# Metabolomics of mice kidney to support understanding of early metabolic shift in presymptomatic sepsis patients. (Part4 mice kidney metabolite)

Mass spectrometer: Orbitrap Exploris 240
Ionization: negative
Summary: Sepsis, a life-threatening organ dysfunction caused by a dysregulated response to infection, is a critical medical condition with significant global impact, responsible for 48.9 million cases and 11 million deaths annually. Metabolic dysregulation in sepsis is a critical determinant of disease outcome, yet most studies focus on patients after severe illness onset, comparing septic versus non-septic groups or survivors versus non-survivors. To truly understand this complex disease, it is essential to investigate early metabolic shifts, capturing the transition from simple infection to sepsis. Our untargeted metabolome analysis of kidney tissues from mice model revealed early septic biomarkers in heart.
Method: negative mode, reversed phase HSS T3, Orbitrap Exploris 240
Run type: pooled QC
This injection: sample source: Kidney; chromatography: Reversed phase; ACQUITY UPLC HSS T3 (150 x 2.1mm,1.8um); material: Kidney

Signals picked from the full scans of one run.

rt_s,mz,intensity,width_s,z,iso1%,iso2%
855,500.784,4.6e5,3,-,-,-
855,201.859,4.3e5,4,-,-,-
855,102.932,4.0e5,3,-,-,-
855,145.924,4.0e5,3,-,-,-
855,660.709,3.4e5,4,-,-,-
855,338.874,3.0e5,5,-,-,-
855,527.807,2.9e5,3,-,-,-
855,158.939,2.7e5,3,-,-,-
855,199.851,2.4e5,4,-,-,-
855,83.931,2.2e5,4,-,-,-
855,201.867,2.0e5,5,-,-,-
855,259.872,1.9e5,4,-,-,-
855,114.949,1.7e5,3,-,-,-
855,498.785,1.7e5,5,-,-,-
855,142.929,1.7e5,5,-,-,-
855,127.942,1.6e5,5,-,-,-
855,202.929,1.5e5,3,-,-,-
855,229.862,1.5e5,3,-,-,-
855,136.892,1.5e5,4,-,-,-
855,469.781,1.5e5,5,-,-,-
855,235.827,1.4e5,5,-,-,-
855,350.858,1.4e5,5,-,-,-
855,106.944,1.3e5,9,-,-,-
855,197.924,1.1e5,6,-,-,-
855,117.929,7.8e4,4,-,-,-
855,99.962,7.0e4,14,-,-,-
855,227.796,6.4e4,11,-,-,-
855,178.961,6.2e4,15,-,-,-
855,237.824,6.1e4,7,-,-,-
855,176.949,5.9e4,18,-,-,-
856,165.894,7.0e4,20,-,-,-
857,223.902,1.5e5,28,-,-,-
857,242.887,1.3e5,26,-,-,-
857,146.931,1.3e5,19,-,-,-
857,342.825,6.3e4,4,-,-,-
861,119.908,4.1e5,88,-,-,-
861,312.836,1.3e5,15,-,-,-
861,462.878,7.1e4,4,-,-,-
864,402.163,1.8e5,13,1,30,-
865,474.192,3.4e5,14,-,-,-
865,132.923,2.2e5,3,-,-,-
865,219.952,2.0e5,28,-,-,-
865,384.193,6.8e4,12,-,-,-
865,262.858,6.2e4,13,-,-,-
867,460.213,1.8e5,14,-,-,-
867,450.184,1.3e5,13,-,-,-
867,444.106,7.3e4,15,-,-,-
867,487.170,5.9e4,15,-,-,-
867,425.170,3.1e5,13,1,33,-
867,456.132,9.6e4,11,-,-,-
867,475.195,8.8e4,11,-,-,-
867,633.167,6.4e4,12,-,-,-
868,446.103,6.8e4,14,-,-,-
868,404.161,5.9e4,16,-,-,-
869,464.164,2.2e5,12,-,-,-
869,454.135,1.5e5,11,-,-,-
869,470.198,8.1e4,9,-,-,-
869,466.161,6.8e4,13,-,-,-
869,383.189,2.2e5,12,-,-,-
869,500.785,1.1e5,3,-,-,-
869,428.187,5.7e4,11,-,-,-
871,235.827,1.4e5,7,-,-,-
871,297.864,7.8e4,7,-,-,-
871,175.962,6.1e4,7,-,-,-
883,223.902,1.2e5,8,-,-,-
884,219.951,9.8e4,9,-,-,-
884,462.878,6.0e4,7,-,-,-
888,115.921,4.4e5,3,-,-,-
888,515.823,4.4e5,3,-,-,-
888,527.808,2.4e5,3,-,-,-
888,338.874,2.2e5,3,-,-,-
888,201.867,1.8e5,3,-,-,-
888,500.784,1.8e5,3,-,-,-
888,597.790,1.3e5,3,-,-,-
888,350.858,8.8e4,3,-,-,-
888,605.756,6.4e4,6,-,-,-
888,120.908,6.1e4,12,-,-,-
888,342.854,5.9e4,34,-,-,-
889,223.901,1.1e5,7,-,-,-
894,336.879,5.8e4,3,-,-,-
895,102.932,4.5e5,3,-,-,-
895,201.859,3.5e5,4,-,-,-
895,660.710,3.3e5,3,-,-,-
895,527.808,2.9e5,3,-,-,-
895,338.874,2.8e5,2,-,-,-
895,158.939,2.7e5,3,-,-,-
895,241.914,2.4e5,3,-,-,-
895,201.867,2.2e5,3,-,-,-
895,230.869,2.1e5,3,-,-,-
895,235.827,2.1e5,3,-,-,-
895,198.864,2.0e5,3,-,-,-
895,83.931,2.0e5,3,-,-,-
895,114.949,2.0e5,5,-,-,-
895,525.808,2.0e5,3,-,-,-
895,199.851,1.9e5,3,-,-,-
895,259.872,1.9e5,3,-,-,-
895,498.785,1.8e5,3,-,-,-
895,229.862,1.7e5,3,-,-,-
895,202.929,1.7e5,5,-,-,-
895,116.921,1.7e5,5,-,-,-
895,147.947,1.6e5,3,-,-,-
895,142.929,1.5e5,3,-,-,-
895,597.790,1.4e5,3,-,-,-
895,136.892,1.4e5,3,-,-,-
895,86.947,1.3e5,3,-,-,-
895,350.858,1.2e5,6,-,-,-
895,406.862,1.0e5,7,-,-,-
895,115.957,7.3e4,7,-,-,-
895,369.877,6.9e4,9,-,-,-
895,342.825,6.2e4,5,-,-,-
